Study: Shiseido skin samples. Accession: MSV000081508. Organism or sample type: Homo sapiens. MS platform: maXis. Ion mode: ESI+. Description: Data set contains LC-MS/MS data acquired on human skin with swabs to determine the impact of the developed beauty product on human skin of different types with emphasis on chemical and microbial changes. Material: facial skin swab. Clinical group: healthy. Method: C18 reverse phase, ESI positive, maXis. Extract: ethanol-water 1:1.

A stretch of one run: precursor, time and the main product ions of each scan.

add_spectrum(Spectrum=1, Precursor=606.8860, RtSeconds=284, mass_to_charge=[81.0697, 87.0434, 103.0759, 115.0782, 117.0908, 133.1115, 147.0915, 158.0923, 161.1219, 177.1115, 195.1498, 215.1780, 220.1095, 223.1578, 249.0999, 261.1524, 283.1750, 337.1223, 361.3322, 363.2446, 365.1955, 367.2483, 382.3046, 439.9808, 470.3258, 472.8632, 476.1353, 531.6299, 557.0366, 578.1627, 582.6527, 603.3635, 604.2871, 604.3517, 605.3567, 606.8793], i=[14, 15, 100, 14, 51, 15, 15, 16, 35, 24, 13, 13, 22, 14, 13, 22, 24, 12, 12, 20, 12, 15, 13, 13, 18, 13, 17, 15, 12, 19, 15, 16, 13, 16, 20, 44])

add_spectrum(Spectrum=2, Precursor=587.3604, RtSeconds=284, mass_to_charge=[89.0628, 107.0501, 111.1155, 117.0903, 121.0647, 147.1024, 171.1001, 178.1171, 192.1394, 225.0182, 235.1558, 257.8724, 305.1826, 337.1879, 339.6673, 347.1871, 353.1884, 361.3706, 393.2018, 413.2234, 413.2938, 423.2716, 436.2871, 442.1277, 448.7679, 479.2841, 497.9449, 500.9262, 503.2710, 503.7788, 568.3089, 584.8673, 585.3052, 585.3741], i=[100, 43, 43, 81, 52, 68, 43, 58, 48, 43, 47, 44, 48, 47, 70, 48, 100, 54, 48, 62, 42, 50, 60, 42, 60, 49, 41, 57, 40, 42, 41, 70, 56, 48])

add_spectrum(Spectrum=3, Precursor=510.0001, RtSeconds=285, mass_to_charge=[87.0421, 89.0516, 103.0765, 129.0881, 133.0844, 135.0952, 147.1011, 161.1147, 177.1090, 180.1079, 191.1345, 195.1173, 199.1081, 202.1188, 209.1334, 217.1446, 223.1531, 224.1276, 229.1214, 238.8609, 261.1502, 297.2107, 332.0409, 342.9182, 355.2184, 365.1920, 371.2322, 445.2579, 451.4921, 483.7898, 487.2758, 507.2974, 507.5001, 507.9976, 508.3230, 510.0077], i=[18, 20, 51, 20, 100, 18, 75, 19, 49, 19, 18, 18, 21, 35, 19, 18, 23, 27, 20, 20, 18, 19, 21, 23, 17, 20, 25, 20, 17, 24, 37, 29, 94, 43, 27, 20])

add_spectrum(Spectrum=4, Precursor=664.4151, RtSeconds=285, mass_to_charge=[87.0415, 103.0768, 118.0935, 129.0001, 133.0861, 133.1278, 151.1546, 177.1120, 191.1267, 210.1185, 212.9840, 221.1455, 243.1095, 253.1594, 261.0605, 266.1847, 289.1412, 290.1629, 293.2156, 297.1883, 301.1628, 315.1935, 387.2949, 428.7858, 434.1945, 451.2221, 491.1855, 522.2869, 523.2252, 579.3076, 590.7701, 592.5579, 608.8511, 611.3932, 634.4033, 646.5560], i=[37, 98, 29, 31, 100, 33, 30, 100, 31, 32, 29, 34, 29, 28, 37, 29, 27, 31, 37, 28, 34, 29, 29, 32, 35, 32, 27, 38, 38, 28, 32, 28, 28, 28, 33, 30])

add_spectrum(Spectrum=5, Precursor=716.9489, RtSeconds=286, mass_to_charge=[103.0755, 103.0935, 105.0896, 117.0914, 130.0671, 131.0564, 133.0880, 161.1355, 175.0963, 190.1164, 191.1099, 235.1476, 259.1556, 265.0956, 279.1836, 291.1667, 293.1082, 297.1498, 303.0891, 315.1793, 321.0397, 341.2324, 380.1005, 429.2835, 436.3328, 477.7720, 482.1013, 487.0210, 517.7330, 544.8480, 592.1969, 656.8193, 657.5205, 665.9598, 715.4349, 716.9536], i=[96, 35, 30, 26, 21, 29, 45, 28, 22, 23, 27, 20, 35, 21, 24, 27, 20, 22, 25, 24, 24, 36, 27, 20, 31, 23, 26, 25, 32, 23, 20, 22, 30, 22, 41, 100])

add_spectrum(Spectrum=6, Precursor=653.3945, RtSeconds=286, mass_to_charge=[89.0587, 133.0862, 147.1040, 176.1062, 191.1282, 199.0925, 261.0659, 261.1059, 277.0907, 329.2355, 342.1205, 367.1933, 376.1093, 393.2400, 401.8110, 438.8599, 443.7602, 463.1711, 471.8264, 475.1874, 477.2075, 485.2688, 493.5358, 504.8029, 507.7423, 545.8021, 575.4474, 585.0067, 617.3749, 619.0091, 628.2206, 629.1279, 643.3367, 650.3905, 650.8994, 653.3969], i=[25, 13, 34, 14, 15, 18, 18, 17, 16, 21, 12, 14, 12, 17, 15, 19, 21, 14, 21, 16, 15, 33, 26, 18, 12, 19, 15, 15, 14, 15, 19, 16, 22, 17, 14, 100])

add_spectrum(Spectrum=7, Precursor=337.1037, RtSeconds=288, mass_to_charge=[149.0918, 152.9990, 163.0087, 191.1483, 227.1365, 241.0940, 263.1172, 272.8888, 275.8552, 291.9983, 294.9368, 309.1142, 310.7023, 310.9254, 318.1498, 326.6794, 331.0511, 334.2953, 335.2950, 337.1027], i=[24, 19, 11, 21, 4, 5, 7, 5, 15, 4, 13, 12, 18, 15, 16, 16, 10, 8, 15, 100])

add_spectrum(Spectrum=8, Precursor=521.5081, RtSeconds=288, mass_to_charge=[103.0767, 117.0912, 177.1109, 187.1320, 222.0810, 246.9143, 271.0913, 272.9285, 288.9290, 297.1943, 321.9782, 335.2238, 341.8676, 341.9480, 342.4053, 368.9700, 370.1947, 388.8763, 397.1180, 431.2946, 433.9467, 440.0086, 442.1514, 442.4892, 467.2809, 498.4922, 499.0019, 500.9910, 501.2903, 505.2705, 507.4997, 508.0051, 515.8214, 516.5008, 519.0096, 519.3314], i=[25, 24, 23, 12, 15, 12, 14, 17, 13, 12, 13, 12, 13, 15, 12, 14, 14, 13, 11, 14, 18, 11, 15, 12, 11, 69, 14, 16, 11, 15, 67, 34, 14, 16, 28, 100])

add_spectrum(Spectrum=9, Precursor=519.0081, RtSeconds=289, mass_to_charge=[111.0791, 133.0906, 141.0949, 143.1036, 187.1097, 191.1385, 211.0686, 237.9779, 247.9331, 287.1963, 317.1379, 319.1516, 338.2311, 342.9199, 359.1933, 363.1663, 385.4759, 435.2563, 442.4945, 448.3491, 451.4825, 471.3050, 475.0088, 483.2721, 498.4883, 498.9933, 499.5058, 504.6777, 507.4954, 508.0074, 510.0113, 510.4984, 516.4979, 516.9748, 517.3049, 517.3572], i=[30, 48, 48, 27, 29, 38, 32, 44, 30, 35, 31, 28, 26, 30, 40, 27, 46, 27, 38, 32, 34, 30, 26, 28, 100, 48, 32, 35, 62, 43, 31, 27, 45, 35, 96, 32])

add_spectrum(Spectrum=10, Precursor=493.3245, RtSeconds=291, mass_to_charge=[103.0779, 117.0894, 148.1037, 205.0889, 223.1514, 249.1731, 261.1452, 267.1761, 269.1443, 271.1817, 275.1544, 294.2419, 300.8122, 325.2155, 329.9514, 332.8938, 334.8666, 337.1349, 347.1705, 347.2181, 353.8346, 365.3656, 370.2692, 377.2325, 378.8399, 383.8131, 386.2669, 390.8744, 400.3331, 402.2069, 418.2652, 419.2846, 447.2508, 457.3058, 491.2914, 493.3219], i=[100, 78, 34, 54, 36, 46, 28, 42, 35, 32, 38, 68, 37, 29, 52, 37, 35, 31, 36, 35, 46, 33, 36, 28, 31, 31, 34, 32, 35, 43, 34, 34, 29, 35, 59, 31])

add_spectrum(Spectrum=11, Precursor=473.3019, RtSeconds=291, mass_to_charge=[90.0604, 103.0747, 104.0771, 117.0908, 129.0702, 129.0935, 147.1039, 147.1344, 163.0804, 167.1082, 173.1133, 177.1106, 191.1260, 221.9404, 249.8965, 261.1020, 263.1864, 272.2611, 290.1588, 291.1094, 294.2404, 295.2442, 301.9053, 331.1678, 332.8539, 356.8336, 361.1786, 387.0234, 391.2398, 407.8868, 423.5003, 435.2931, 438.1563, 456.1372, 470.9617, 471.2530], i=[33, 100, 25, 82, 30, 27, 95, 34, 29, 33, 29, 34, 47, 30, 26, 36, 30, 78, 37, 27, 61, 28, 30, 26, 28, 30, 26, 28, 38, 28, 51, 25, 26, 27, 27, 58])

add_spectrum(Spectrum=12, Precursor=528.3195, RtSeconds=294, mass_to_charge=[89.0609, 90.0664, 103.0761, 117.0907, 131.1170, 133.0857, 140.0964, 147.1012, 148.1059, 161.1161, 177.1118, 180.1036, 191.1304, 195.1244, 223.1577, 233.0704, 245.1551, 251.1649, 257.1379, 267.1814, 306.1830, 367.2323, 388.8845, 390.1595, 467.2344, 482.8878, 498.4851, 507.4974, 511.0213, 516.5124, 519.0065, 525.3044, 525.3523, 525.8085, 525.8459, 528.3199], i=[13, 6, 22, 22, 5, 21, 5, 29, 5, 10, 21, 9, 10, 6, 5, 6, 6, 5, 6, 6, 4, 4, 5, 6, 4, 4, 5, 16, 5, 5, 11, 10, 7, 7, 16, 100])

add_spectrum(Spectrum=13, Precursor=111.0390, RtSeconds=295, mass_to_charge=[90.5274, 97.0285, 97.5231, 98.5524, 99.0143, 99.5296, 107.5151, 108.5396], i=[86, 43, 7, 5, 31, 100, 20, 68])

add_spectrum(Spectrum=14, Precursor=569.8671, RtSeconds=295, mass_to_charge=[87.0772, 89.0651, 101.0605, 103.0736, 109.1003, 117.0923, 133.0855, 135.0909, 147.1020, 161.1193, 166.0890, 177.1107, 199.0969, 221.1345, 232.0690, 233.0647, 235.0871, 235.1581, 249.1405, 271.9288, 309.1979, 310.9019, 322.1010, 359.2066, 364.2318, 398.1796, 451.1096, 456.2647, 499.3029, 530.7687, 552.2404, 558.2429, 567.3083, 567.3367, 568.2949, 569.8631], i=[15, 25, 33, 81, 17, 62, 49, 19, 46, 24, 16, 62, 29, 23, 17, 18, 17, 17, 15, 14, 14, 16, 15, 15, 17, 17, 19, 19, 15, 16, 18, 19, 20, 29, 25, 100])

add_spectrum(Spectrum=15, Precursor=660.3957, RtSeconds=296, mass_to_charge=[89.0592, 117.0931, 125.0943, 131.1046, 133.0887, 151.0749, 177.1124, 187.1426, 191.1270, 219.1250, 233.0667, 235.1666, 279.1786, 314.8462, 329.1264, 397.2460, 412.1542, 413.3548, 419.8392, 439.8278, 450.2453, 469.2983, 476.8454, 507.2716, 508.7284, 562.7765, 566.3043, 570.9993, 574.6110, 608.9395, 626.0374, 639.4129, 643.4664, 657.9041, 658.4141, 660.3986], i=[20, 26, 16, 14, 54, 15, 23, 17, 15, 14, 13, 17, 14, 14, 13, 13, 17, 19, 23, 13, 14, 14, 15, 13, 13, 13, 16, 14, 17, 14, 16, 14, 14, 26, 33, 100])

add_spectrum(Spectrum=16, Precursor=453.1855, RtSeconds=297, mass_to_charge=[103.0727, 141.0890, 147.1010, 149.0945, 164.1343, 175.0964, 177.1085, 227.0559, 231.0533, 253.1120, 341.2013, 353.1521, 376.8311, 378.0882, 384.1704, 388.8891, 392.2086, 397.3368, 412.1137, 419.2965, 423.9351, 431.1904, 432.8569, 436.8553, 437.2833, 437.3175, 443.1095, 450.8400, 451.2562, 451.3109, 453.1860], i=[9, 18, 14, 8, 6, 13, 9, 14, 12, 16, 11, 10, 10, 9, 4, 6, 11, 6, 4, 18, 10, 6, 10, 11, 12, 7, 15, 9, 10, 9, 100])

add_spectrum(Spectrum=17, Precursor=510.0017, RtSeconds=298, mass_to_charge=[117.0940, 147.0945, 153.0880, 171.1010, 182.0892, 184.1155, 186.0738, 190.9446, 205.1015, 225.1145, 249.1194, 249.1809, 261.1822, 309.2108, 331.1967, 337.9373, 338.8974, 344.9106, 371.1447, 378.8537, 395.4759, 404.7496, 420.8363, 442.3174, 446.1606, 453.8098, 466.7880, 479.9085, 480.4691, 498.4953, 503.9530, 506.9627, 507.3206, 507.4935, 508.0101, 508.2883], i=[26, 23, 43, 23, 29, 27, 24, 24, 25, 23, 40, 23, 23, 27, 23, 23, 37, 28, 32, 26, 22, 24, 34, 36, 40, 30, 23, 32, 23, 97, 28, 33, 72, 100, 42, 27])

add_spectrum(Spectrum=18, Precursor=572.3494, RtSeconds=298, mass_to_charge=[89.0605, 117.0943, 127.1087, 133.0893, 189.1088, 227.1210, 230.1218, 249.1604, 273.9230, 275.8570, 299.9086, 307.1367, 342.0863, 348.8541, 352.8689, 391.9601, 395.9124, 399.7105, 409.2813, 413.2268, 417.9825, 434.1790, 446.3477, 468.8286, 472.7612, 474.8110, 487.0868, 489.9641, 491.0053, 510.2777, 550.9881, 553.2310, 554.8513, 567.3071, 570.6602, 572.3415], i=[23, 27, 23, 29, 16, 17, 25, 25, 22, 22, 36, 19, 18, 19, 23, 23, 18, 24, 17, 22, 17, 22, 22, 23, 23, 24, 21, 19, 19, 21, 21, 25, 20, 26, 24, 100])

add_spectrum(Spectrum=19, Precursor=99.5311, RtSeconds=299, mass_to_charge=[79.0222, 88.0214, 97.0090, 97.0313], i=[100, 61, 72, 88])

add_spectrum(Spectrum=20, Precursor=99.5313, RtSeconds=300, mass_to_charge=[79.0185, 79.0591, 80.9916, 88.0224, 97.0065, 97.0309], i=[57, 24, 10, 100, 30, 25])

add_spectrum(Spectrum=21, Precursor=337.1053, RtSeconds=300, mass_to_charge=[125.0979, 201.0713, 227.0568, 229.0791, 233.8967, 238.8703, 254.9125, 263.0719, 264.0897, 269.9142, 271.9151, 290.9143, 301.2257, 318.9294, 319.1394, 327.6539, 335.0162, 335.2199, 337.1070], i=[18, 8, 5, 11, 12, 12, 9, 26, 12, 17, 15, 18, 8, 13, 14, 16, 9, 8, 100])

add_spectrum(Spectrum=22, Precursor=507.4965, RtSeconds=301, mass_to_charge=[87.0438, 87.0777, 89.0634, 103.0734, 161.0967, 176.0020, 183.1071, 200.0049, 209.1297, 212.9180, 222.9246, 236.1245, 245.9336, 295.8876, 304.8932, 329.0898, 337.1336, 339.1824, 339.8872, 340.9340, 358.3751, 360.8213, 361.2255, 372.0900, 379.8822, 395.6659, 431.9456, 437.8068, 451.5114, 473.3091, 490.1562, 498.2056, 498.4874, 504.9445, 505.3569, 507.4980], i=[15, 22, 48, 30, 19, 19, 20, 18, 26, 17, 17, 20, 17, 17, 16, 18, 21, 17, 17, 15, 18, 20, 16, 19, 18, 26, 25, 17, 18, 16, 17, 19, 35, 18, 27, 100])

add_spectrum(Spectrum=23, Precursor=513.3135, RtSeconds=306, mass_to_charge=[87.0485, 103.0745, 104.0819, 117.0899, 131.1123, 133.0846, 147.1020, 148.1068, 164.0853, 177.1243, 178.1260, 209.1384, 213.1091, 238.1576, 241.8667, 267.1838, 285.1752, 304.6822, 359.2093, 391.2202, 399.3653, 403.2258, 425.0841, 445.8500, 446.8396, 505.3183, 507.9936, 510.3014, 510.8111, 511.2998, 513.3115], i=[8, 16, 7, 7, 6, 6, 7, 7, 6, 9, 6, 6, 12, 8, 7, 6, 9, 6, 7, 7, 8, 8, 7, 9, 6, 6, 10, 7, 12, 17, 100])

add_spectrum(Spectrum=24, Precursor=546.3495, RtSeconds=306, mass_to_charge=[89.0609, 102.0676, 103.0750, 115.0690, 117.0907, 131.0723, 131.1398, 133.0845, 134.0744, 147.0993, 158.0913, 161.1192, 175.1285, 177.1117, 178.1123, 191.1298, 195.1089, 205.1437, 207.1158, 219.0145, 219.1191, 221.1376, 237.1637, 245.0687, 254.8824, 297.1911, 337.2668, 355.8864, 371.8658, 390.3453, 397.3650, 441.8239, 448.2404, 448.8785, 459.2790, 527.3770], i=[33, 28, 87, 18, 100, 29, 14, 45, 13, 35, 16, 30, 14, 66, 13, 28, 17, 13, 14, 17, 18, 27, 15, 15, 17, 18, 22, 19, 13, 14, 18, 16, 14, 14, 19, 13])

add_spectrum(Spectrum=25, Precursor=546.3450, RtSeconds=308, mass_to_charge=[103.0759, 105.0694, 117.0918, 131.0029, 131.1084, 133.0865, 136.0724, 147.1003, 161.1143, 175.1372, 192.1320, 199.0980, 203.1169, 221.1360, 249.0997, 285.0406, 290.9068, 307.8347, 329.1971, 330.3785, 339.0183, 350.1477, 367.2039, 369.8033, 371.2524, 375.7993, 380.1506, 381.2419, 389.1976, 390.7703, 406.8396, 421.2251, 429.7662, 498.9935, 507.9495, 544.7963], i=[100, 36, 71, 32, 79, 95, 45, 33, 46, 50, 41, 33, 35, 45, 40, 35, 36, 53, 34, 33, 37, 37, 35, 33, 44, 46, 33, 49, 35, 37, 41, 34, 33, 34, 33, 88])

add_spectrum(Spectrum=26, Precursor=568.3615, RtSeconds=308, mass_to_charge=[103.0765, 109.1033, 117.0909, 123.0470, 133.0857, 133.1030, 146.0912, 161.1148, 173.1136, 177.1101, 189.0247, 189.1120, 191.0739, 207.0545, 217.1364, 220.1274, 239.1855, 283.1777, 287.1512, 289.1832, 310.1208, 311.2013, 313.1431, 314.2240, 349.6783, 353.2069, 361.1743, 383.2535, 399.2555, 415.2525, 418.3148, 425.2943, 474.0515, 489.3612, 565.3602, 566.6790], i=[100, 23, 81, 30, 36, 40, 28, 22, 28, 70, 27, 42, 31, 20, 27, 24, 20, 24, 21, 21, 27, 21, 20, 20, 23, 24, 25, 21, 20, 20, 23, 24, 20, 22, 34, 29])

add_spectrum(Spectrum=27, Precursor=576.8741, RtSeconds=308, mass_to_charge=[89.0581, 102.0732, 105.0918, 117.0918, 129.0926, 132.0728, 147.0984, 147.1142, 158.0911, 177.1132, 181.1007, 209.1434, 221.1166, 221.1452, 227.0970, 227.1307, 228.1268, 303.8654, 313.1967, 351.2581, 369.2290, 370.2235, 387.2355, 397.2341, 424.9056, 435.1891, 462.8297, 473.3002, 481.2546, 511.1454, 539.3171, 556.2507, 557.3403, 558.3247, 573.3726, 575.3199], i=[57, 38, 41, 74, 33, 36, 74, 51, 37, 74, 40, 35, 49, 37, 41, 61, 38, 37, 40, 35, 100, 35, 79, 44, 35, 37, 37, 33, 37, 44, 33, 42, 73, 37, 83, 57])

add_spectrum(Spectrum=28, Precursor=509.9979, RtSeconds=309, mass_to_charge=[95.0125, 103.0767, 115.0070, 117.0895, 133.0877, 147.1003, 149.1305, 177.1093, 181.1262, 191.1261, 192.1313, 203.1198, 219.1357, 223.1132, 246.1510, 248.9200, 250.9098, 305.1287, 305.1761, 355.2541, 364.2443, 407.2727, 408.8181, 412.0512, 451.4757, 459.1690, 464.3045, 474.3462, 490.2271, 497.9354, 498.4938, 506.8159, 507.3246, 507.4984, 508.0041, 508.2809], i=[22, 54, 23, 40, 63, 46, 22, 100, 29, 36, 24, 29, 22, 25, 24, 21, 26, 21, 22, 29, 35, 23, 32, 22, 24, 31, 23, 22, 26, 21, 45, 23, 41, 57, 31, 28])

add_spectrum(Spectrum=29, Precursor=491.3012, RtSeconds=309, mass_to_charge=[103.0744, 132.1112, 143.1035, 147.1045, 159.0874, 175.1474, 213.7803, 221.1405, 231.1362, 243.1237, 261.1293, 268.9799, 282.8755, 332.3044, 335.1813, 340.1135, 351.8603, 359.1866, 361.2054, 370.1962, 374.8010, 377.1513, 381.8469, 391.2029, 408.2668, 433.2359, 446.8629, 473.8161, 481.3604, 484.3486, 488.2106, 488.2946, 489.2632, 489.2997, 489.7984, 491.3000], i=[36, 22, 18, 24, 17, 30, 16, 14, 17, 20, 27, 36, 16, 20, 15, 22, 18, 15, 16, 18, 36, 13, 21, 13, 12, 26, 15, 23, 27, 22, 15, 66, 14, 15, 21, 100])

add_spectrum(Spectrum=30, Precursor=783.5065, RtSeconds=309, mass_to_charge=[133.0966, 159.1148, 171.0989, 177.1459, 201.0431, 219.1606, 225.0634, 293.2916, 294.2083, 310.1564, 327.2031, 376.1234, 379.0612, 381.1914, 390.0850, 404.7890, 422.2522, 434.2103, 453.1618, 471.1851, 507.1201, 516.9791, 528.7539, 535.8288, 537.0370, 549.2872, 558.7802, 571.0332, 598.7618, 628.3848, 652.4143, 661.7087, 694.9138, 699.7147, 780.5677, 783.5050], i=[5, 4, 4, 4, 4, 4, 6, 3, 3, 5, 5, 4, 3, 3, 5, 4, 5, 5, 3, 4, 3, 5, 5, 4, 3, 4, 4, 3, 6, 4, 3, 5, 5, 4, 3, 100])
